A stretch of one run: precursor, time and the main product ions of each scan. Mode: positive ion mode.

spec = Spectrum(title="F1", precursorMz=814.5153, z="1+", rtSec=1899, masses=[223.1566, 272.1004, 307.1965, 341.2242, 394.1860, 456.2231, 465.2158, 512.4650, 531.1286, 547.9834, 576.4136, 591.5698, 592.4730, 612.3313, 629.5016, 631.8027, 637.6583, 647.3331, 655.4653, 673.5328, 674.6006, 688.5250, 694.2532, 699.3655, 710.6868, 716.4091, 727.3774, 728.5153, 753.4639, 755.5334, 763.4540, 771.6007, 778.4252, 782.5573, 796.5626, 797.4901], heights=[2, 2, 5, 3, 2, 3, 8, 2, 2, 4, 4, 4, 4, 2, 14, 2, 2, 7, 4, 29, 2, 2, 2, 2, 4, 8, 100, 5, 7, 39, 2, 9, 8, 2, 58, 7])

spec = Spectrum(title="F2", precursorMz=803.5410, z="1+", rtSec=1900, masses=[120.9650, 184.0728, 185.0762, 260.1854, 293.9954, 309.2973, 345.1802, 381.8025, 399.8066, 421.3208, 463.2340, 537.2339, 558.4403, 598.6691, 620.4286, 644.4696, 656.0954, 662.4818, 679.4872, 705.5199, 737.0983, 758.7946, 785.2266, 785.4847], heights=[2, 100, 11, 2, 3, 2, 2, 2, 3, 3, 3, 3, 2, 3, 4, 9, 3, 26, 21, 6, 2, 2, 2, 4])

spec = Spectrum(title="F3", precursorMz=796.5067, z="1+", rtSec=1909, masses=[184.0851, 221.1802, 223.0416, 340.2632, 341.3843, 456.3452, 489.2756, 490.9318, 492.4938, 512.2373, 525.5200, 528.3206, 531.2194, 551.5303, 565.4825, 601.4181, 630.3048, 637.5383, 655.6398, 666.5559, 672.7882, 673.5021, 675.3840, 687.8960, 714.3890, 717.5304, 732.7513, 735.7114, 737.6951, 740.8062, 748.7845, 752.3828, 753.6078, 760.5472, 778.6115, 779.3673], heights=[47, 10, 10, 14, 41, 21, 10, 17, 9, 19, 16, 17, 20, 15, 20, 9, 19, 35, 100, 13, 14, 17, 16, 34, 12, 10, 24, 25, 57, 15, 27, 19, 74, 32, 100, 15])

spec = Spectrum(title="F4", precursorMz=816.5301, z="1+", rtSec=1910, masses=[133.0646, 139.1120, 155.0099, 184.0729, 185.0767, 207.9975, 208.0696, 217.1207, 219.1392, 291.1053, 294.3147, 299.2031, 310.3087, 315.1940, 316.1987, 317.2110, 341.3038, 342.3065, 343.3112, 395.3144, 397.3261, 465.2325, 466.2343, 517.3856, 631.4047, 633.5083, 646.3080, 657.5060, 675.4315, 675.5256, 712.3587, 729.3813, 757.4802, 773.4281, 780.5120, 798.5296], heights=[2, 2, 3, 100, 2, 2, 4, 2, 2, 4, 2, 2, 2, 3, 2, 2, 29, 6, 3, 2, 2, 3, 2, 2, 7, 6, 2, 8, 4, 7, 3, 11, 2, 2, 2, 2])

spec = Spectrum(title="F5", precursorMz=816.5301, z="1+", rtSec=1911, masses=[291.2390, 312.3323, 465.2946, 466.4512, 482.3625, 510.2668, 522.5359, 523.3008, 532.2437, 548.3176, 579.2098, 602.3953, 631.4686, 634.6183, 646.6011, 649.6472, 650.7539, 657.4027, 659.0414, 671.8336, 675.6017, 697.0477, 729.3383, 730.3459, 731.6727, 755.8888, 757.5607, 758.4268, 760.4506, 770.6835, 773.6479, 780.7462, 784.4407, 788.5620, 798.4290, 799.4727], heights=[6, 4, 13, 11, 7, 6, 5, 7, 5, 9, 4, 5, 20, 4, 5, 5, 7, 6, 7, 9, 16, 5, 100, 8, 4, 6, 19, 4, 6, 7, 7, 6, 12, 5, 82, 10])

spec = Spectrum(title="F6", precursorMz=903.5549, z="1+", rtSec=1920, masses=[373.1171, 525.4526, 547.1815, 550.5778, 574.2858, 575.2242, 597.2596, 619.3015, 620.2212, 630.6038, 637.6757, 640.5635, 643.5192, 651.2698, 667.5900, 685.3984, 700.5040, 717.1978, 765.6188, 784.4541, 803.5383, 815.5311, 816.4739, 817.4940, 818.4153, 841.5538, 843.5516, 844.6028, 860.6886, 868.4530, 872.7086, 884.7274, 885.6287, 886.6921, 887.6453, 903.5446], heights=[2, 2, 2, 2, 6, 6, 2, 8, 2, 2, 3, 2, 4, 2, 3, 4, 4, 3, 2, 2, 3, 10, 100, 26, 17, 3, 7, 8, 4, 2, 2, 5, 28, 6, 5, 74])

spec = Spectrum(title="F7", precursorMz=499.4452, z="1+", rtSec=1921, masses=[243.1211, 289.0817, 329.3223, 387.2252, 411.2467, 414.1847, 428.3299, 439.7181, 441.2504, 443.4039, 454.4320, 455.4569, 463.4380, 467.3811, 481.3135, 482.1677], heights=[2, 100, 4, 2, 1, 37, 2, 1, 2, 2, 8, 1, 1, 2, 10, 4])

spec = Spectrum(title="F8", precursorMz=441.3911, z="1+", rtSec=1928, masses=[91.0197, 96.0561, 101.0595, 111.0438, 128.9537, 129.0541, 139.1208, 140.9205, 164.9373, 260.0527, 320.1093, 327.1317, 329.9147, 357.2784, 360.3900, 423.3614], heights=[27, 31, 30, 72, 92, 44, 28, 31, 30, 31, 25, 26, 29, 100, 32, 29])

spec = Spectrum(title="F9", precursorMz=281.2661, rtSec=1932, masses=[100.0869, 128.0157, 137.0534, 163.0584, 181.1472, 197.1866, 212.2010, 223.2782, 226.1721, 247.2250, 253.2309, 263.2378, 264.1848, 265.1719, 265.7904], heights=[8, 10, 6, 11, 5, 9, 14, 12, 52, 30, 13, 78, 24, 100, 71])

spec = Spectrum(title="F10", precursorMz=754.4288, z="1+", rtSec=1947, masses=[169.9705, 205.9985, 223.0618, 263.9819, 289.0989, 294.2857, 312.2862, 363.0799, 392.3952, 443.0510, 444.0303, 448.3942, 456.3282, 461.1377, 466.3769, 473.3044, 531.4882, 532.3176, 612.5197, 613.4261, 614.3984, 631.4098, 632.4247, 655.7911, 656.6228, 671.4097, 694.6254, 695.5084, 711.3889, 712.2058, 713.5421, 719.5027, 735.5065, 736.3984, 737.4077], heights=[1, 7, 20, 6, 2, 1, 1, 13, 1, 7, 1, 7, 2, 11, 6, 7, 1, 17, 2, 14, 2, 68, 2, 4, 3, 1, 1, 4, 100, 5, 1, 1, 1, 14, 13])

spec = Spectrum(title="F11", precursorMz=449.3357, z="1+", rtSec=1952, masses=[210.0481, 230.9171, 234.1785, 235.2600, 242.9422, 278.1695, 282.2910, 290.2069, 297.2721, 307.3312, 308.3718, 311.2125, 313.3026, 313.9958, 319.2101, 321.2856, 329.3920, 349.3922, 350.3786, 364.0981, 375.3347, 377.4338, 383.6912, 385.4644, 386.0914, 389.2838, 391.2969, 392.1566, 393.2481, 403.2474, 404.2710, 405.3749, 427.8308, 431.3803, 432.4547, 438.2448], heights=[3, 2, 3, 3, 7, 4, 3, 2, 3, 3, 6, 2, 4, 2, 2, 2, 4, 2, 4, 5, 11, 3, 2, 2, 2, 11, 6, 4, 3, 8, 10, 2, 3, 100, 29, 5])

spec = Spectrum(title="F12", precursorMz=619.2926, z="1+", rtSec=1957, masses=[361.2243, 417.1797, 423.2603, 441.1830, 451.1754, 473.3475, 507.2669, 533.2661, 563.2296, 564.1543, 589.2944, 590.2145], heights=[10, 9, 1, 1, 1, 4, 11, 5, 67, 1, 100, 3])

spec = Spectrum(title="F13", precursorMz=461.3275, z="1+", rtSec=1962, masses=[170.0215, 179.0977, 191.0128, 206.0883, 208.0530, 233.0789, 266.2762, 322.2855, 323.2061, 360.2485, 378.2285, 408.3193, 443.3568, 444.2980, 445.3301], heights=[2, 1, 1, 5, 8, 1, 2, 36, 1, 9, 26, 2, 74, 100, 4])

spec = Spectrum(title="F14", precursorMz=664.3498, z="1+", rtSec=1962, masses=[117.0096, 184.0724, 232.2150, 317.1730, 321.2334, 396.1637, 481.8933, 495.2651, 496.2655, 552.3297, 563.2330, 589.2822, 619.2933], heights=[21, 5, 4, 4, 4, 5, 4, 6, 16, 16, 10, 45, 100])

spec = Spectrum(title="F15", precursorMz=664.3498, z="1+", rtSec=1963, masses=[234.0217, 247.2575, 307.2546, 339.9284, 383.3968, 386.1882, 396.2659, 435.1656, 436.2721, 437.3423, 467.7372, 488.5254, 492.3945, 520.5035, 523.2732, 552.2699, 560.8479, 562.0155, 566.4545, 568.2103, 574.8947, 577.1365, 578.9946, 579.8947, 584.9420, 607.3118, 608.4749, 619.4471, 620.8220, 621.4615, 622.2255, 626.1746, 645.8845, 646.6304, 647.4708, 653.8939], heights=[3, 4, 5, 8, 8, 3, 17, 4, 8, 7, 5, 3, 5, 3, 2, 6, 2, 5, 7, 9, 2, 3, 26, 3, 3, 9, 40, 100, 3, 4, 9, 2, 3, 32, 16, 3])

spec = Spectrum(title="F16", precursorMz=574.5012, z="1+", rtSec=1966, masses=[98.9457, 100.0846, 128.9539, 177.1275, 193.1630, 306.0635, 311.2913, 338.0114, 367.3214, 385.3303, 387.3305, 421.3637, 426.3366, 431.9605, 439.3763, 549.0652, 551.3126], heights=[10, 14, 37, 12, 11, 12, 17, 11, 21, 49, 12, 29, 12, 12, 100, 12, 13])

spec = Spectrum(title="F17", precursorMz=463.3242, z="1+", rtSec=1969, masses=[170.0812, 181.0765, 206.0616, 206.9794, 208.0070, 209.0496, 210.0080, 266.2263, 322.2825, 323.2980, 324.2801, 361.2974, 362.2895, 378.1756, 379.2271, 380.2354, 408.3227, 409.3317, 444.3723, 445.3073, 446.2621, 447.3269], heights=[2, 1, 1, 1, 5, 2, 6, 2, 28, 12, 3, 3, 6, 2, 8, 20, 1, 1, 29, 100, 83, 2])

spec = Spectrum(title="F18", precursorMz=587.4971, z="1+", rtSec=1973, masses=[195.1386, 295.0299, 311.1764, 323.2049, 339.2020, 343.2604, 393.2502, 393.9030, 424.3496, 434.8163, 439.2090, 443.3151, 469.3013, 471.2785, 481.7057, 485.2892, 488.3641, 489.4761, 501.9990, 502.9864, 505.2326, 506.6017, 510.2048, 513.3942, 524.5533, 527.4439, 528.5879, 529.4413, 542.5028, 543.4305, 552.4912, 556.3028, 565.4483, 569.4375, 570.4359, 578.4968], heights=[12, 7, 6, 7, 8, 8, 53, 7, 7, 11, 8, 15, 9, 9, 8, 7, 10, 10, 21, 28, 19, 11, 7, 10, 33, 12, 20, 18, 51, 21, 8, 12, 8, 62, 100, 8])

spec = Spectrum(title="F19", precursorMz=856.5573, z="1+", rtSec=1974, masses=[184.0575, 341.3478, 478.4599, 550.2041, 565.4341, 570.3435, 572.2445, 585.6226, 596.5673, 638.4343, 649.7388, 671.6155, 674.6981, 679.7219, 689.4996, 693.1945, 697.4713, 708.5149, 715.6722, 730.4851, 769.5457, 770.5870, 771.4282, 780.2573, 784.5782, 793.2777, 796.7153, 797.5991, 800.7896, 812.2887, 813.5918, 814.3707, 820.5973, 824.4948, 838.5173, 839.5560], heights=[4, 4, 3, 2, 2, 3, 10, 3, 3, 3, 2, 4, 4, 3, 3, 3, 5, 2, 11, 3, 100, 9, 8, 2, 4, 3, 3, 10, 4, 3, 15, 2, 7, 7, 59, 4])

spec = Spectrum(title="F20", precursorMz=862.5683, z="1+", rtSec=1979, masses=[107.0489, 120.9656, 163.1112, 164.1141, 176.0202, 184.0728, 207.9975, 208.9155, 213.0922, 219.1739, 220.1770, 249.2912, 285.8789, 364.1338, 443.2538, 486.2300, 487.2272, 491.2465, 499.2267, 511.1208, 580.4803, 592.2609, 593.2670, 602.7313, 655.5634, 677.5479, 679.4821, 680.1365, 703.4865, 721.4993, 739.5117, 775.5220, 801.4777, 809.7388, 819.4730], heights=[43, 17, 84, 15, 4, 63, 81, 4, 6, 85, 27, 5, 6, 5, 9, 9, 9, 9, 6, 5, 5, 9, 12, 4, 16, 14, 11, 5, 17, 100, 20, 68, 7, 4, 32])

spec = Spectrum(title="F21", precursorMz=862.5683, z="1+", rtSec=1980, masses=[207.9258, 213.0451, 214.1224, 219.1622, 486.2799, 487.3373, 498.3068, 499.2216, 506.4415, 554.3999, 578.1954, 592.2052, 593.2446, 648.2211, 649.3317, 655.5743, 676.8265, 677.6017, 695.7444, 721.5651, 722.4740, 739.5490, 764.7000, 775.6074, 776.5026, 777.3685, 780.5254, 801.5302, 803.5492, 804.6201, 819.4933, 820.3098, 826.5591, 830.6409, 844.5543, 845.5491], heights=[3, 4, 3, 7, 3, 5, 11, 8, 2, 3, 2, 65, 100, 10, 14, 6, 2, 22, 3, 22, 3, 19, 7, 64, 3, 4, 3, 6, 12, 5, 86, 4, 15, 3, 34, 3])

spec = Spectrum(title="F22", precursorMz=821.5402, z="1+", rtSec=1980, masses=[100.0418, 135.0398, 184.0728, 185.0764, 207.9132, 229.1237, 384.1519, 385.1551, 541.7620, 594.1198, 602.3206, 603.3220, 631.4235, 664.2568, 680.4859, 697.4930, 723.5229, 778.4693, 780.7442], heights=[1, 2, 100, 13, 2, 1, 15, 9, 2, 2, 4, 10, 1, 2, 4, 3, 2, 2, 2])

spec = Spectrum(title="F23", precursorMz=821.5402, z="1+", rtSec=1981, masses=[184.0264, 384.0615, 385.2221, 429.2466, 478.3939, 505.3510, 552.4861, 599.2079, 602.2659, 603.3199, 635.7349, 647.5815, 659.6734, 677.6002, 680.4128, 697.4287, 698.6055, 699.3173, 701.6312, 708.5352, 723.5875, 734.5220, 735.2971, 736.2219, 758.9277, 760.3217, 762.5966, 774.6959, 776.8433, 778.5013, 785.4547, 789.5264, 799.1444, 802.9109, 803.5171, 804.2694], heights=[39, 35, 13, 5, 5, 4, 6, 6, 23, 100, 7, 5, 4, 9, 39, 6, 24, 4, 5, 5, 13, 7, 5, 5, 6, 5, 10, 7, 6, 31, 9, 4, 6, 12, 53, 12])

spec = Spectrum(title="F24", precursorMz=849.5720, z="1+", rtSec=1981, masses=[100.8882, 184.0730, 193.9864, 219.1736, 313.6899, 350.1695, 364.3029, 396.8209, 415.9801, 416.8253, 453.3741, 484.8996, 635.7126, 704.5016, 791.0063], heights=[4, 22, 4, 100, 4, 12, 4, 4, 4, 4, 4, 4, 4, 5, 5])

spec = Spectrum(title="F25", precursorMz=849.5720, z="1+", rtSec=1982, masses=[219.1605, 348.6661, 350.0901, 358.7318, 396.2898, 430.0891, 439.2717, 467.2583, 512.2954, 566.1681, 568.3165, 580.6606, 663.6003, 664.5529, 670.5682, 705.9995, 708.5341, 726.7108, 730.5188, 751.4768, 761.5812, 762.5190, 763.4543, 764.0894, 765.2131, 786.4098, 787.0651, 789.7861, 790.5414, 791.5568, 805.4934, 806.5306, 813.5713, 822.7834, 831.5693, 832.5681], heights=[6, 2, 60, 2, 1, 2, 4, 2, 2, 3, 100, 2, 2, 17, 2, 2, 14, 7, 3, 3, 2, 10, 3, 3, 3, 85, 5, 2, 4, 3, 3, 5, 2, 2, 22, 3])

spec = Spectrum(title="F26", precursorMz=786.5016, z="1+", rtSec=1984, masses=[237.0065, 239.1073, 339.3198, 350.2981, 354.2391, 385.1485, 446.0764, 488.2996, 496.1582, 502.1147, 504.2373, 548.1777, 568.2701, 601.5409, 628.7224, 637.2367, 645.7258, 658.6732, 663.5846, 668.3695, 682.5802, 686.5121, 688.7435, 696.6632, 700.7823, 726.7725, 727.7205, 730.3926, 742.2800, 743.4648, 744.4154, 758.4836, 768.4987, 769.4800, 777.0408, 786.4994], heights=[4, 12, 2, 4, 4, 2, 7, 2, 2, 2, 3, 3, 4, 13, 2, 4, 19, 3, 6, 4, 4, 3, 4, 2, 2, 4, 3, 2, 4, 19, 3, 2, 15, 4, 4, 100])

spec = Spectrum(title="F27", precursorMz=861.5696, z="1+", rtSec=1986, masses=[97.1138, 107.0490, 133.0866, 163.1114, 184.0732, 185.0768, 192.9054, 207.9972, 211.7543, 213.0908, 219.1737, 227.1999, 235.9638, 244.1537, 255.2329, 283.2627, 333.0634, 380.1810, 486.2231, 498.2241, 546.2603, 591.4726, 592.2648, 720.4863, 774.5052, 818.4449], heights=[2, 44, 3, 84, 16, 3, 2, 7, 2, 14, 100, 5, 1, 1, 5, 5, 2, 10, 19, 14, 3, 2, 19, 3, 2, 2])

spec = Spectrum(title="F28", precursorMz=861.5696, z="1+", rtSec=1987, masses=[208.0026, 213.0887, 219.1282, 484.3604, 485.1588, 486.2188, 498.2024, 527.4335, 554.2367, 591.5900, 592.2485, 592.8984, 643.4365, 648.2225, 654.3708, 676.5839, 704.5105, 719.6984, 720.5509, 763.6230, 774.6038, 799.4480, 802.6176, 809.2311, 818.6832, 825.5479, 843.5658, 844.4480], heights=[1, 2, 7, 1, 2, 6, 16, 1, 2, 7, 100, 3, 5, 22, 1, 5, 1, 1, 1, 1, 2, 1, 2, 1, 3, 1, 10, 1])

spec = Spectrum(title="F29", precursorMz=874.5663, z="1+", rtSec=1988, masses=[183.9836, 470.4902, 506.3237, 524.4199, 561.9862, 592.2402, 624.3021, 625.3574, 660.5486, 671.3967, 678.4675, 688.5581, 689.5930, 716.5780, 722.4949, 741.4161, 746.5133, 756.6902, 760.5099, 774.7634, 776.6146, 786.9047, 787.5740, 788.6832, 789.4928, 793.2675, 806.7830, 813.6737, 815.1873, 815.8457, 832.3062, 836.7853, 838.6283, 842.6094, 856.5092, 857.1892], heights=[25, 7, 13, 16, 8, 12, 6, 8, 6, 8, 15, 21, 95, 5, 10, 9, 25, 8, 35, 9, 6, 9, 36, 8, 23, 12, 10, 7, 24, 6, 5, 6, 14, 11, 100, 7])

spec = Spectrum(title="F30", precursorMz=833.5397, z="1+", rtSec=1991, masses=[107.0490, 127.8921, 137.9217, 163.1114, 182.2204, 184.0731, 185.1612, 213.0901, 219.1738, 312.9407, 321.2654, 322.2847, 380.1797, 442.5210, 486.2224, 488.1942, 498.2208, 541.0071, 546.2628, 592.2639, 624.5314, 714.6395, 746.4743], heights=[75, 3, 3, 100, 2, 16, 2, 12, 75, 2, 2, 2, 9, 2, 20, 3, 21, 3, 3, 13, 2, 3, 6])

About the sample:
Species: Mus musculus
MS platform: LTQ Orbitrap Velos
Preparation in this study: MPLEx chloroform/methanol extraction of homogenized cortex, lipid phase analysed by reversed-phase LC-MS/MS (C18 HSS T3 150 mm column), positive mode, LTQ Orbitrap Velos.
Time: 1 days
Strain: C57BL/6J
Treatment: mock (PBS)
Material: brain cortex
Method: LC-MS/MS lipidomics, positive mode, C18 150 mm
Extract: MPLEx chloroform/methanol, lipid phase
Study: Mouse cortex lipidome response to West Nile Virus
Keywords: omics, lipidomics, WNV
